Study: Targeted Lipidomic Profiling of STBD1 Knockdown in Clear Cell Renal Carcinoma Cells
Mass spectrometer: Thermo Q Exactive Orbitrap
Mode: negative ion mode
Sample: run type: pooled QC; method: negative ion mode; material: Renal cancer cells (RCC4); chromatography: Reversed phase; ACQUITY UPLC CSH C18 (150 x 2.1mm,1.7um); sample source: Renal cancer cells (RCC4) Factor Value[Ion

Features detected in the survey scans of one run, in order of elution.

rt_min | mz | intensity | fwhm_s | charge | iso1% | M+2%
13.84 | 698.624 | 8.1e4 | 7 | - | - | -
13.84 | 725.643 | 2.6e4 | 7 | - | - | -
13.84 | 229.920 | 2.4e4 | 54 | - | - | -
13.86 | 890.686 | 4.2e4 | 15 | 1 | 63 | -
13.86 | 708.829 | 2.6e4 | 53 | - | - | -
13.86 | 1010.707 | 2.4e4 | 16 | 1 | 71 | -
13.86 | 265.851 | 1.7e4 | 33 | - | - | -
13.89 | 872.720 | 1.2e5 | 8 | 1 | 49 | -
13.89 | 699.627 | 1.1e5 | 8 | 1 | 44 | -
13.89 | 862.691 | 5.6e4 | 7 | - | - | -
13.89 | 796.614 | 5.2e4 | 7 | 1 | 65 | 28
13.89 | 718.556 | 4.2e4 | 7 | - | - | -
13.89 | 736.683 | 2.8e4 | 7 | - | - | -
13.92 | 772.660 | 1.9e5 | 7 | 1 | 43 | 36
13.92 | 782.689 | 1.6e5 | 8 | 1 | 53 | 16
13.92 | 916.702 | 1.5e5 | 21 | 1 | 55 | 19
13.92 | 799.679 | 4.9e4 | 7 | - | - | -
13.92 | 1006.785 | 4.9e4 | 13 | 1 | 66 | -
13.92 | 306.938 | 2.0e4 | 13 | - | - | -
13.92 | 315.834 | 1.8e4 | 13 | - | - | -
13.92 | 457.318 | 1.5e4 | 28 | - | - | -
13.95 | 834.630 | 1.9e5 | 6 | 1 | 62 | -
13.95 | 756.571 | 1.4e5 | 6 | - | - | -
13.95 | 754.573 | 1.4e5 | 6 | - | - | -
13.95 | 742.650 | 7.9e4 | 7 | 1 | 57 | 36
13.95 | 752.679 | 7.5e4 | 8 | - | - | -
13.95 | 824.770 | 7.1e4 | 54 | - | - | -
13.95 | 714.628 | 4.8e4 | 6 | 1 | 42 | -
13.95 | 769.669 | 2.6e4 | 7 | - | - | -
13.95 | 985.693 | 2.4e4 | 26 | - | - | -
13.95 | 869.715 | 1.8e4 | 31 | - | - | -
13.98 | 716.634 | 6.4e4 | 6 | - | - | -
13.98 | 922.653 | 5.9e4 | 8 | 1 | 48 | -
13.98 | 1012.768 | 5.5e4 | 15 | - | - | -
13.98 | 788.640 | 3.7e4 | 6 | - | - | -
14.00 | 726.663 | 9.2e4 | 6 | 1 | 43 | -
14.00 | 1011.764 | 5.2e4 | 16 | - | - | -
14.00 | 213.077 | 2.9e4 | 13 | - | - | -
14.00 | 241.145 | 2.5e4 | 19 | - | - | -
14.00 | 275.880 | 1.8e4 | 48 | - | - | -
14.00 | 271.156 | 1.7e4 | 38 | - | - | -
14.03 | 952.707 | 1.8e5 | 8 | 1 | 63 | -
14.03 | 1032.612 | 1.3e5 | 10 | 1 | 71 | -
14.03 | 806.620 | 1.2e5 | 8 | 1 | 68 | -
14.03 | 704.887 | 1.0e5 | 6 | - | - | -
14.03 | 733.645 | 1.0e5 | 8 | - | - | -
14.03 | 668.612 | 7.5e4 | 8 | 1 | 68 | -
14.03 | 776.543 | 7.2e4 | 8 | - | - | -
14.03 | 901.711 | 6.7e4 | 7 | - | - | -
14.03 | 705.912 | 6.7e4 | 6 | - | - | -
14.03 | 834.800 | 6.5e4 | 98 | - | - | -
14.03 | 1020.694 | 5.8e4 | 6 | - | - | -
14.03 | 985.749 | 5.4e4 | 8 | 1 | 56 | -
14.03 | 1090.571 | 4.4e4 | 10 | - | - | -
14.03 | 248.759 | 3.8e4 | 6 | - | - | -
14.03 | 706.813 | 3.6e4 | 13 | - | - | -
14.03 | 249.189 | 3.2e4 | 6 | - | - | -
14.03 | 233.155 | 3.1e4 | 13 | - | - | -
14.03 | 734.498 | 3.0e4 | 20 | - | - | -
14.03 | 745.648 | 2.9e4 | 10 | - | - | -
14.03 | 322.905 | 2.9e4 | 13 | - | - | -
14.03 | 673.876 | 2.7e4 | 11 | - | - | -
14.03 | 624.867 | 2.6e4 | 21 | - | - | -
14.03 | 265.951 | 2.4e4 | 15 | - | - | -
14.03 | 328.904 | 2.3e4 | 16 | - | - | -
14.03 | 267.160 | 2.1e4 | 11 | - | - | -
14.06 | 773.495 | 1.4e5 | 10 | 1 | 51 | 58
14.06 | 734.648 | 1.1e5 | 8 | - | - | -
14.06 | 886.609 | 8.8e4 | 10 | - | - | -
14.06 | 887.612 | 8.1e4 | 6 | - | - | -
14.06 | 683.627 | 7.6e4 | 6 | - | - | -
14.06 | 1100.599 | 7.5e4 | 10 | 1 | 76 | -
14.06 | 647.467 | 7.4e4 | 189 | 1 | 46 | -
14.06 | 1037.779 | 6.8e4 | 11 | 1 | 53 | -
14.06 | 954.595 | 5.8e4 | 10 | 1 | 64 | 49
14.06 | 1022.583 | 5.5e4 | 10 | - | - | -
14.06 | 1168.586 | 4.8e4 | 10 | - | - | -
14.06 | 984.690 | 4.7e4 | 23 | - | - | -
14.06 | 254.917 | 4.5e4 | 8 | - | - | -
14.06 | 271.192 | 4.4e4 | 49 | - | - | -
14.06 | 792.861 | 4.0e4 | 123 | - | - | -
14.06 | 283.265 | 3.8e4 | 13 | - | - | -
14.06 | 527.872 | 3.1e4 | 90 | - | - | -
14.06 | 323.910 | 3.0e4 | 11 | - | - | -
14.06 | 233.103 | 2.8e4 | 107 | - | - | -
14.06 | 526.855 | 2.6e4 | 20 | - | - | -
14.06 | 255.197 | 2.5e4 | 21 | - | - | -
14.06 | 598.856 | 2.4e4 | 15 | - | - | -
14.06 | 373.224 | 2.4e4 | 15 | - | - | -
14.06 | 225.149 | 2.2e4 | 15 | - | - | -
14.06 | 494.837 | 2.0e4 | 34 | - | - | -
14.08 | 756.672 | 1.3e5 | 8 | 1 | 54 | -
14.08 | 724.646 | 1.1e5 | 7 | 1 | 58 | -
14.08 | 746.645 | 1.1e5 | 8 | 1 | 43 | -
14.08 | 1236.577 | 1.9e4 | 10 | - | - | -
14.14 | 644.853 | 1.6e4 | 15 | - | - | -
14.14 | 890.686 | 1.6e4 | 13 | - | - | -
14.16 | 834.630 | 2.6e4 | 6 | - | - | -
14.16 | 566.903 | 1.7e4 | 59 | - | - | -
14.16 | 738.646 | 1.7e4 | 6 | - | - | -
